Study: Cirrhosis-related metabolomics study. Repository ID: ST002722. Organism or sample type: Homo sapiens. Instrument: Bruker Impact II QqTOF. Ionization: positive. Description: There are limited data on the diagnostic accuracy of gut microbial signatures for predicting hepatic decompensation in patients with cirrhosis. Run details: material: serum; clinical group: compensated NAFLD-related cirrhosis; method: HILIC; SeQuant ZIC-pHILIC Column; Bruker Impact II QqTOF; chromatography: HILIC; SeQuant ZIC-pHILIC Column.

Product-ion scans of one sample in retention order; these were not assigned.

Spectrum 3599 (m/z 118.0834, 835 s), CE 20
peak 118.0859 100

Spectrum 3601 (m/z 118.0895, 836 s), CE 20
peak 118.0866 100

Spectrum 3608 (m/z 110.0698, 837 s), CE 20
peak 82.0527 100

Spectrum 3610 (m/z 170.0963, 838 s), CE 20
peak 95.0607 42 / peak 96.0685 100 / peak 109.0775 31

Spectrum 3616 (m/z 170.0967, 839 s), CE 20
peak 95.0607 31 / peak 96.0680 100 / peak 109.0772 26 / peak 124.0872 26 / peak 126.1035 26

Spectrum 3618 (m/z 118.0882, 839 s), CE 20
peak 118.0865 100

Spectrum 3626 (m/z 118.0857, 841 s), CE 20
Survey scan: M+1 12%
peak 72.0807 29 / peak 118.0859 100

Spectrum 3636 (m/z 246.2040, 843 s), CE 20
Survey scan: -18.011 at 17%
peak 228.1949 24 / peak 246.2060 100

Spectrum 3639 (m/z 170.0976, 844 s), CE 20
peak 96.0682 100 / peak 109.0757 74 / peak 124.0852 46

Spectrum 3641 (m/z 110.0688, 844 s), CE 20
peak 82.0529 100 / peak 83.0604 83

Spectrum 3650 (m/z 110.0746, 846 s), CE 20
peak 82.0523 67 / peak 83.0610 100

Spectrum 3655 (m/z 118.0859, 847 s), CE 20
peak 118.0863 100

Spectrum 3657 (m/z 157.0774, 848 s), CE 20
peak 81.0442 3 / peak 82.0522 9 / peak 83.0605 19 / peak 93.0446 13 / peak 95.0604 9 / peak 98.9749 4 / peak 110.0713 100 / peak 111.0743 5

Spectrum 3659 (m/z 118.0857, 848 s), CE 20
peak 118.0855 100

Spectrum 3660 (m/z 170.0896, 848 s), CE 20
peak 96.0677 100 / peak 97.0756 34 / peak 170.0909 46

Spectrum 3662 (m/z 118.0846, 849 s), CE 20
peak 118.0864 100

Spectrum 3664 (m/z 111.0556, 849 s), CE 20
peak 82.0527 100

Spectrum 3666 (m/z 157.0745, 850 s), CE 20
peak 81.0448 2 / peak 82.0527 6 / peak 83.0605 16 / peak 93.0449 12 / peak 95.0602 8 / peak 98.9748 3 / peak 110.0712 100 / peak 111.0549 3 / peak 111.0741 7

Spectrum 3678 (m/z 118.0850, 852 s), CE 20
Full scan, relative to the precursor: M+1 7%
peak 118.0859 100

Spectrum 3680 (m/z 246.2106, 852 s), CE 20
peak 88.0753 34 / peak 228.1910 20 / peak 246.2069 100

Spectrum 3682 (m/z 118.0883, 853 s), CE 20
peak 118.0863 100

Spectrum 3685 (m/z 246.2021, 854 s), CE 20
peak 88.0766 22 / peak 246.2052 100

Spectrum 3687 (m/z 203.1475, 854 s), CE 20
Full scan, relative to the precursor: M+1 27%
peak 70.0652 100 / peak 71.0606 52 / peak 116.0703 49 / peak 203.1505 71

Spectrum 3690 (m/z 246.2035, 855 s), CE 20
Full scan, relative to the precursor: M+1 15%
peak 106.0858 24 / peak 246.2059 100

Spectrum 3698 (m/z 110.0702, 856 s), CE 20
peak 82.0527 100

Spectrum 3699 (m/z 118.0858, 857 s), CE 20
peak 118.0859 100

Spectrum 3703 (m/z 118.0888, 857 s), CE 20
peak 118.0862 100

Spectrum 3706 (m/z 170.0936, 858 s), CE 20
peak 96.0687 100 / peak 170.0927 47

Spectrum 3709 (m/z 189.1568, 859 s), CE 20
peak 84.0808 100

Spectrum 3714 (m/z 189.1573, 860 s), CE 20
peak 84.0809 100

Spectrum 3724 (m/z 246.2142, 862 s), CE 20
peak 88.0756 100 / peak 228.1954 72

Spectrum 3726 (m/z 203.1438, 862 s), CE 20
peak 70.0652 100 / peak 71.0599 45 / peak 88.0863 29 / peak 101.0087 12 / peak 116.0699 44 / peak 158.1273 15 / peak 172.1055 15

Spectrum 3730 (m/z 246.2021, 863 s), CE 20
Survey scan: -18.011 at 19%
peak 88.0762 100

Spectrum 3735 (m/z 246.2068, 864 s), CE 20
peak 70.0654 24 / peak 246.2061 100

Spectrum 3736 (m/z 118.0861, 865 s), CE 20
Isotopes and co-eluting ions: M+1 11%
peak 118.0862 100

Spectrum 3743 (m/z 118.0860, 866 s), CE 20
peak 118.0860 100

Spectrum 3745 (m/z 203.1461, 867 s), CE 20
peak 70.0652 100 / peak 71.0604 44 / peak 88.0870 34 / peak 116.0703 47 / peak 158.1284 12 / peak 203.1478 56

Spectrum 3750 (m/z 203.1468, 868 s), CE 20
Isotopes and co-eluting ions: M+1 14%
peak 70.0649 100 / peak 71.0604 49 / peak 88.0873 36 / peak 116.0704 57 / peak 158.1280 21 / peak 203.1497 56

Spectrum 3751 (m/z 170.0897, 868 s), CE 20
peak 96.0677 100

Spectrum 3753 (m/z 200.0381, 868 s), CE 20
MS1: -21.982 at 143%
peak 70.0651 100 / peak 71.0602 37 / peak 88.0867 32 / peak 116.0703 33

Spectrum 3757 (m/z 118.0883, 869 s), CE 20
peak 118.0864 100

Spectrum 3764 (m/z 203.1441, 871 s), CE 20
peak 70.0650 100 / peak 71.0606 45 / peak 88.0869 31 / peak 116.0702 42 / peak 158.1278 16

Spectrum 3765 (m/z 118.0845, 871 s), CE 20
peak 118.0857 100

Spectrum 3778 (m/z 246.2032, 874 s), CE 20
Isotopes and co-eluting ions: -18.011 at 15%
peak 246.2054 100

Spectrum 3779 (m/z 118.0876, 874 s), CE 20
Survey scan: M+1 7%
peak 118.0863 100

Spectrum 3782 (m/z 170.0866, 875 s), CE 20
peak 96.0681 100

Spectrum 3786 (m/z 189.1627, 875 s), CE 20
peak 84.0809 100 / peak 130.0863 50 / peak 189.1601 27

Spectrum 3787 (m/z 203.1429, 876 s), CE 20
peak 70.0651 100 / peak 71.0606 31 / peak 88.0873 28 / peak 116.0703 41 / peak 158.1269 19

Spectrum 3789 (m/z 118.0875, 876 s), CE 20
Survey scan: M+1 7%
peak 118.0869 100

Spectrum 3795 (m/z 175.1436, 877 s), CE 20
peak 84.0805 100

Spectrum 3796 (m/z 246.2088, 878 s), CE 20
peak 88.0749 20 / peak 246.2050 100

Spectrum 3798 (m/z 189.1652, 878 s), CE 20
peak 84.0810 100 / peak 130.0860 49

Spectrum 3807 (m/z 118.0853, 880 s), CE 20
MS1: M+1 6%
peak 118.0857 100

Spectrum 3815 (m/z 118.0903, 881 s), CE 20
peak 118.0860 100

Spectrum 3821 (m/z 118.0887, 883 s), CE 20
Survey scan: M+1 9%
peak 118.0867 100

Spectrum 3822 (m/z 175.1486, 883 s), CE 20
peak 84.0809 100 / peak 130.0853 53

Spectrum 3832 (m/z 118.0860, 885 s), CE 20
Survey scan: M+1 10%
peak 118.0863 100

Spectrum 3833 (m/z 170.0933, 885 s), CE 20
peak 96.0681 100

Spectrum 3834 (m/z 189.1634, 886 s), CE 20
peak 84.0809 100 / peak 130.0859 44

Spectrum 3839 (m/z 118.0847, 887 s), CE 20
peak 118.0860 100

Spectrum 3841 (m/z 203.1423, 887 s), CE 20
peak 70.0647 100 / peak 71.0607 62

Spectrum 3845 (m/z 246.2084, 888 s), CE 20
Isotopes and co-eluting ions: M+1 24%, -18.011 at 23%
peak 228.1956 26 / peak 246.2061 100

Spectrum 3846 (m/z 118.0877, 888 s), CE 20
peak 118.0862 100

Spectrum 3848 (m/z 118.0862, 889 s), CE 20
peak 118.0856 100

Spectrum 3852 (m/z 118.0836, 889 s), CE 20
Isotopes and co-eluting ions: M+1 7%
peak 118.0861 100

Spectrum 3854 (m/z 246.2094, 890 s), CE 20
peak 88.0756 100

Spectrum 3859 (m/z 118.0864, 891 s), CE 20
peak 118.0866 100

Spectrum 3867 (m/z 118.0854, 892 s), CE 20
peak 118.0860 100

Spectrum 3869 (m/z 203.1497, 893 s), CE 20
peak 70.0656 100

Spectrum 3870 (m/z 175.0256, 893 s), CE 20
peak 84.0807 100 / peak 130.0862 46

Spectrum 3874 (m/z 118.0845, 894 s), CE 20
peak 118.0858 100

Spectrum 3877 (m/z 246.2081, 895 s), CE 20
peak 88.0752 20 / peak 246.2059 100

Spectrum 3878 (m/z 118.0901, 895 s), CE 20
peak 118.0864 100

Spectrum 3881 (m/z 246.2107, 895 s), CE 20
peak 88.0761 100 / peak 228.1951 77

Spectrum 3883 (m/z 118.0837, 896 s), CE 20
peak 118.0863 100

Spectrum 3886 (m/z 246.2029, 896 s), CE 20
peak 246.2070 100

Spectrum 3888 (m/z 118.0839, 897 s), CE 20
peak 118.0864 100

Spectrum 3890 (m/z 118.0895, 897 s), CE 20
peak 118.0865 100

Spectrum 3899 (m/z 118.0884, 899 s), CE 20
peak 118.0856 100

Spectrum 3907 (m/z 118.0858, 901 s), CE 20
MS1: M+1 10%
peak 118.0855 100

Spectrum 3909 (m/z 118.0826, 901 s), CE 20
peak 118.0871 100

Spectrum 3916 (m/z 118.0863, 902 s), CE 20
peak 118.0856 100

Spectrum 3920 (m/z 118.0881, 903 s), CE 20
peak 118.0860 100

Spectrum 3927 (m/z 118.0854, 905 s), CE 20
peak 118.0859 100

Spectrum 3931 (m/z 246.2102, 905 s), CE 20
peak 246.2051 100

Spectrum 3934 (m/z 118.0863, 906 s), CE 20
peak 118.0858 100

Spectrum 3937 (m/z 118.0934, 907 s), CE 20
peak 118.0861 100

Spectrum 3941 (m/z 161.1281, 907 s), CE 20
peak 84.0809 100

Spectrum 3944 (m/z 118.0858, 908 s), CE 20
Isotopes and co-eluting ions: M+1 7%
peak 118.0865 100

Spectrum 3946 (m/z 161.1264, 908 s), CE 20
peak 84.0813 100

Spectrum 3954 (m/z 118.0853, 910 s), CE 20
peak 118.0860 100

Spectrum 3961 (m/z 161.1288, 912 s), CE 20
peak 84.0809 100

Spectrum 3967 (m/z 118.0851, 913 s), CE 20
peak 118.0864 100

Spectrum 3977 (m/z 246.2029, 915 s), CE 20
peak 88.0759 31 / peak 246.2058 100

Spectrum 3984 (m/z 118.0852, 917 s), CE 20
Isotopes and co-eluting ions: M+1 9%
peak 72.0805 18 / peak 118.0862 100

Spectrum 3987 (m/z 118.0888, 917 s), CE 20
peak 118.0855 100

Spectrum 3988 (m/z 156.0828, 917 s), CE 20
peak 83.0605 15 / peak 93.0451 13 / peak 110.0713 100

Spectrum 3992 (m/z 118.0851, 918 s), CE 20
peak 118.0864 100

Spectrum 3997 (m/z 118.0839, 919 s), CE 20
peak 72.0810 24 / peak 118.0859 100

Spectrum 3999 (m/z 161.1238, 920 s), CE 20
peak 67.0537 6 / peak 84.0808 100 / peak 98.0962 7 / peak 130.0854 24 / peak 161.1275 8
